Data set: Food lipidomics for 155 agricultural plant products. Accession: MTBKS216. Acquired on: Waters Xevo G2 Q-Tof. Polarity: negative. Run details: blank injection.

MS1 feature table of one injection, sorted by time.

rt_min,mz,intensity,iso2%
5.35,187.862,3.3e2,-
5.35,123.052,1.7e2,-
5.35,129.027,1.3e2,-
5.35,144.879,3.8e2,-
5.36,670.455,2.4e2,-
5.36,120.058,1.5e2,-
5.37,138.016,2.9e2,-
5.37,286.747,2.3e2,-
5.37,169.876,1.8e2,-
5.38,261.890,2.7e2,-
5.38,187.859,1.9e2,-
5.38,318.720,2.0e2,-
5.38,180.918,1.6e2,-
5.38,216.908,4.0e2,-
5.38,142.884,3.9e2,-
5.39,672.478,2.7e2,-
5.39,187.865,1.8e2,-
5.39,257.820,4.3e2,-
5.39,695.456,3.1e2,-
5.39,141.871,2.3e2,-
5.39,174.954,2.0e2,-
5.40,696.469,2.3e2,-
5.40,432.624,1.6e2,-
5.41,695.465,3.9e2,-
5.41,255.819,3.6e2,-
5.42,693.479,1.5e2,-
5.42,673.458,3.4e2,-
5.42,216.911,2.7e2,-
5.42,299.865,1.8e2,-
5.42,141.865,1.3e2,-
5.42,157.930,1.3e2,-
5.43,107.024,2.5e2,-
5.43,123.057,2.5e2,-
5.43,124.049,1.9e2,-
5.43,697.474,1.6e2,-
5.43,247.842,1.6e2,-
5.43,137.009,3.7e2,-
5.43,142.883,3.0e2,-
5.43,220.839,1.6e2,-
5.43,154.920,1.2e2,-
5.43,261.891,3.4e2,-
5.43,324.712,1.5e2,-
5.44,106.039,2.3e2,-
5.44,160.838,4.9e2,-
5.44,693.448,3.7e2,-
5.44,216.907,3.0e2,-
5.45,696.476,2.7e2,-
5.45,181.936,1.8e2,-
5.45,142.881,4.2e2,-
5.45,182.830,2.8e2,-
5.45,127.050,2.1e2,-
5.45,132.864,1.2e2,-
5.46,769.427,2.2e2,-
5.46,324.717,2.6e2,-
5.47,130.042,2.1e2,-
5.47,756.442,1.6e2,-
5.47,672.465,2.8e2,-
5.47,187.860,2.4e2,-
5.48,160.842,5.0e2,-
5.48,669.442,3.9e2,-
5.48,318.720,1.8e2,-
5.48,695.469,4.6e2,-
5.49,127.047,1.9e2,-
5.50,693.460,2.3e2,-
5.50,106.039,1.8e2,-
5.50,673.473,1.4e2,-
5.51,123.059,4.0e2,-
5.51,125.036,1.5e2,-
5.51,136.054,2.2e2,-
5.52,181.933,4.2e2,-
5.52,695.468,2.7e2,-
5.52,672.465,3.2e2,-
5.53,160.838,4.4e2,-
5.53,693.441,3.4e2,-
5.53,127.050,1.7e2,-
5.53,186.856,2.6e2,-
5.54,697.482,3.2e2,-
5.54,141.867,3.2e2,-
5.54,696.471,2.1e2,-
5.55,261.892,3.8e2,-
5.55,134.032,2.0e2,-
5.55,123.053,1.7e2,-
5.55,305.933,1.5e2,-
5.55,485.279,1.5e2,-
5.56,669.453,4.8e2,-
5.56,150.061,3.6e2,-
5.56,146.966,2.9e2,-
5.56,142.885,1.9e2,-
5.56,691.433,1.7e2,-
5.56,318.722,1.3e2,-
5.56,164.838,1.5e2,-
5.56,130.038,1.3e2,-
5.57,216.903,4.1e2,-
5.57,255.819,3.7e2,-
5.57,299.868,2.0e2,-
5.57,137.032,1.9e2,-
5.58,695.469,4.3e2,-
5.58,144.880,4.0e2,-
5.58,137.012,1.8e2,-
5.58,134.864,1.3e2,-
5.58,324.715,3.0e2,-
5.58,110.035,1.4e2,-
5.59,627.561,3.7e2,-
5.59,162.834,2.8e2,-
5.60,186.856,2.0e2,-
5.60,112.998,1.6e2,-
5.60,181.937,1.3e2,-
5.60,123.056,2.1e2,-
5.61,134.038,2.3e2,-
5.61,257.817,4.2e2,-
5.61,655.573,3.3e2,-
5.62,654.578,4.4e2,-
5.62,263.889,2.7e2,-
5.62,693.458,2.4e2,-
5.63,697.462,1.5e2,-
5.64,638.601,2.5e2,-
5.64,106.042,2.9e2,-
5.64,628.556,2.1e2,-
5.64,299.864,1.8e2,-
5.64,124.053,1.6e2,-
5.64,399.922,1.3e2,-
5.65,261.895,3.5e2,-
5.66,324.715,3.3e2,-
5.66,223.838,1.8e2,-
5.66,123.059,1.7e2,-
5.66,494.104,1.4e2,-
5.67,223.844,1.3e2,-
5.67,216.910,2.6e2,-
5.67,318.719,2.3e2,-
5.67,127.046,1.4e2,-
5.68,672.467,2.4e2,-
5.68,288.756,1.6e2,-
5.69,691.432,2.3e2,-
5.69,141.868,3.0e2,-
5.69,263.886,2.5e2,-
5.70,144.886,2.8e2,-
5.70,107.024,1.8e2,-
5.70,255.819,4.6e2,-
5.70,670.448,1.9e2,-
5.70,324.712,3.8e2,-
5.70,263.892,2.6e2,-
5.70,139.002,2.1e2,-
5.71,769.439,2.7e2,-
5.71,299.863,2.3e2,-
5.72,134.864,1.5e2,-
5.72,160.842,4.3e2,-
5.72,260.866,3.4e2,-
5.72,174.957,1.4e2,-
5.73,162.839,4.2e2,-
5.73,693.449,3.5e2,-
5.73,134.034,1.9e2,-
5.73,112.998,1.8e2,-
5.74,257.819,4.7e2,-
5.74,261.891,3.2e2,-
5.74,106.041,2.8e2,-
5.74,186.855,1.3e2,-
5.74,187.861,3.5e2,-
5.74,148.051,1.2e2,-
5.75,318.724,1.8e2,-
5.76,142.881,3.8e2,-
5.76,123.057,3.0e2,-
5.77,150.069,2.9e2,-
5.77,318.718,2.6e2,-
5.77,697.477,2.5e2,-
5.78,168.988,1.2e2,-
5.78,174.954,2.4e2,-
5.78,693.442,2.0e2,-
5.80,182.832,2.1e2,-
5.80,106.037,1.4e2,-
5.81,299.862,1.8e2,-
5.81,187.857,1.6e2,-
5.81,116.027,1.5e2,-
5.81,124.052,1.9e2,-
5.82,669.450,4.2e2,-
5.82,123.054,2.7e2,-
5.82,286.757,1.6e2,-
5.82,134.038,2.7e2,-
5.82,485.285,1.5e2,-
5.82,124.048,1.4e2,-
5.83,127.049,1.5e2,-
5.83,281.919,1.1e2,-
5.83,223.842,2.9e2,-
5.83,430.628,2.9e2,-
5.83,769.430,1.4e2,-
5.84,324.715,3.0e2,-
5.84,182.838,2.9e2,-
5.85,259.817,1.7e2,-
5.85,691.433,1.1e2,-
5.85,672.483,2.3e2,-
5.85,432.622,1.6e2,-
5.86,134.034,1.9e2,-
5.87,261.889,3.9e2,-
5.87,318.724,3.1e2,-
5.87,263.889,1.6e2,-
5.87,299.866,1.4e2,-
5.88,672.464,3.8e2,-
5.88,231.931,3.3e2,-
5.89,257.819,3.9e2,-
5.89,144.883,3.1e2,-
5.89,261.892,2.4e2,-
